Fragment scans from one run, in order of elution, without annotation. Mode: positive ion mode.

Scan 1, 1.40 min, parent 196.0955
196.0959 100
83.0606 45
172.9526 41
149.9617 39
89.0598 36
137.0604 35
136.0760 35
135.1171 32
179.1069 31
152.0709 28
178.0866 27
174.9854 27
126.9723 25
151.0758 25

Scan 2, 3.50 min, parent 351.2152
351.2141 100
333.2042 8
81.0701 7
157.1014 6
105.0700 6
121.1015 5
95.0857 5
285.1238 5
290.2112 5
107.0856 5
84.0810 5
133.1013 4
163.1119 4
151.1119 4

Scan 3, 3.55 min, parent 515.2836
515.2836 100
341.2479 12
84.0810 11
59.0497 9
89.0598 9
137.0968 8
125.0967 6
485.0666 6
478.1331 6
183.1998 6
70.0655 5
201.0383 5
133.1016 5
86.9817 5

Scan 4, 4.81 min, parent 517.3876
517.3881 100
487.3759 12
80.9482 10
147.1172 8
91.8883 8
121.1013 7
511.3081 7
168.9238 7
326.3139 7
457.0829 7
277.7520 6
327.0389 6
114.0554 6
177.1755 6

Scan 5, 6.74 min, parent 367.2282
367.2279 100
184.8897 17
91.8899 16
123.0811 9
90.9769 8
356.2370 6
329.6797 6
165.2119 6
361.3281 6
96.9220 5
80.9480 5
83.9663 5
69.0704 5
185.0389 5

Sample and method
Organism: Homo sapiens
Acquired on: Q Exactive
Preparation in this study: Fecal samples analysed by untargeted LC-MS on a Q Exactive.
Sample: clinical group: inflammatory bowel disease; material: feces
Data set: IBD Stool Samples Metabolomics
